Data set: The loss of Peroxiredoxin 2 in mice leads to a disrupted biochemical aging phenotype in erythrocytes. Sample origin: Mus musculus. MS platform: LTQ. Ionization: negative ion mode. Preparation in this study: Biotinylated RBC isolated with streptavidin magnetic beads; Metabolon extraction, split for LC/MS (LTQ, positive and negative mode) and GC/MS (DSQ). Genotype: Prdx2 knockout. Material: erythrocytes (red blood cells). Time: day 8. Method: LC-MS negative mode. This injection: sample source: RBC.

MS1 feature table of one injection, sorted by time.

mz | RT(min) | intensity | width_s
699.4 | 5.11 | 1.3e3 | 3
349.1 | 5.12 | 5.5e3 | 3
728.2 | 5.12 | 5.0e3 | 3
252.5 | 5.12 | 3.9e3 | 4
554.9 | 5.12 | 3.3e3 | 2
391.6 | 5.12 | 1.9e3 | 3
931.7 | 5.12 | 1.7e3 | 4
434.3 | 5.12 | 1.6e3 | 5
673.7 | 5.12 | 1.3e3 | 5
491.5 | 5.12 | 2.3e3 | 3
871.2 | 5.12 | 2.0e3 | 5
734.3 | 5.12 | 2.0e3 | 5
870.3 | 5.12 | 1.9e3 | 5
884.0 | 5.12 | 1.7e3 | 4
430.4 | 5.12 | 1.6e3 | 6
511.5 | 5.12 | 1.4e3 | 2
357.0 | 5.13 | 1.1e4 | 4
419.5 | 5.13 | 3.1e3 | 2
455.5 | 5.13 | 2.8e3 | 3
873.2 | 5.13 | 2.5e3 | 4
872.1 | 5.13 | 2.2e3 | 3
480.5 | 5.13 | 2.0e3 | 9
493.5 | 5.13 | 1.9e3 | 5
288.4 | 5.13 | 1.8e3 | 9
525.8 | 5.13 | 1.6e3 | 3
530.3 | 5.13 | 1.5e3 | 4
357.3 | 5.14 | 9.2e3 | 2
412.3 | 5.14 | 4.6e3 | 2
413.4 | 5.14 | 4.0e3 | 4
502.3 | 5.14 | 2.3e3 | 6
834.0 | 5.14 | 2.2e3 | 4
435.1 | 5.14 | 1.7e3 | 10
952.1 | 5.14 | 1.6e3 | 3
370.5 | 5.14 | 1.0e4 | 3
394.5 | 5.14 | 5.1e3 | 5
712.3 | 5.14 | 3.8e3 | 3
930.3 | 5.14 | 3.7e3 | 3
540.3 | 5.14 | 3.0e3 | 3
527.5 | 5.14 | 2.4e3 | 3
608.2 | 5.14 | 1.7e3 | 3
863.1 | 5.14 | 1.5e3 | 6
371.4 | 5.15 | 8.5e3 | 1
362.2 | 5.15 | 6.3e3 | 3
479.3 | 5.15 | 2.2e3 | 3
714.2 | 5.15 | 1.9e3 | 4
553.3 | 5.15 | 1.8e3 | 3
885.4 | 5.15 | 1.7e3 | 3
580.3 | 5.15 | 1.5e3 | 3
406.5 | 5.16 | 3.0e3 | 6
432.1 | 5.17 | 8.6e3 | 2
419.2 | 5.17 | 3.3e3 | 8
422.2 | 5.17 | 2.1e3 | 4
582.1 | 5.17 | 1.7e3 | 3
558.4 | 5.17 | 1.3e3 | 7
377.9 | 5.17 | 1.5e4 | 3
291.2 | 5.17 | 1.3e4 | 3
265.3 | 5.17 | 1.1e4 | 2
424.2 | 5.17 | 7.9e3 | 2
462.6 | 5.17 | 6.1e3 | 3
656.3 | 5.17 | 4.6e3 | 2
426.3 | 5.17 | 4.1e3 | 1
491.0 | 5.17 | 2.8e3 | 5
658.4 | 5.17 | 2.7e3 | 4
585.3 | 5.17 | 1.5e3 | 3
520.7 | 5.17 | 1.5e3 | 3
526.5 | 5.17 | 1.3e3 | 5
756.2 | 5.18 | 8.1e3 | 3
128.2 | 5.18 | 4.9e3 | 9
390.3 | 5.18 | 3.2e3 | 9
476.6 | 5.18 | 3.1e3 | 3
436.2 | 5.18 | 2.1e3 | 6
496.5 | 5.18 | 1.6e3 | 6
487.2 | 5.18 | 1.5e3 | 5
379.2 | 5.19 | 7.6e3 | 5
416.2 | 5.19 | 6.6e3 | 4
361.1 | 5.19 | 3.6e3 | 5
574.6 | 5.19 | 2.1e3 | 2
698.4 | 5.19 | 1.8e3 | 7
758.3 | 5.19 | 1.7e3 | 3
675.3 | 5.19 | 1.6e3 | 3
766.5 | 5.19 | 1.4e3 | 4
457.3 | 5.19 | 5.1e3 | 2
459.2 | 5.19 | 3.2e3 | 6
500.4 | 5.19 | 2.6e3 | 4
507.2 | 5.19 | 2.5e3 | 5
759.8 | 5.19 | 2.4e3 | 2
537.3 | 5.19 | 1.5e3 | 4
662.3 | 5.19 | 1.5e3 | 6
858.8 | 5.20 | 5.6e3 | 1
861.0 | 5.20 | 4.7e3 | 9
374.3 | 5.20 | 4.6e3 | 6
428.2 | 5.20 | 3.9e3 | 7
336.4 | 5.20 | 3.5e3 | 5
668.0 | 5.20 | 2.9e3 | 3
660.4 | 5.20 | 2.4e3 | 7
512.4 | 5.20 | 2.1e3 | 6
426.7 | 5.21 | 1.1e4 | 2
363.0 | 5.21 | 8.7e3 | 2
221.3 | 5.21 | 8.1e3 | 3
770.3 | 5.21 | 7.5e3 | 3
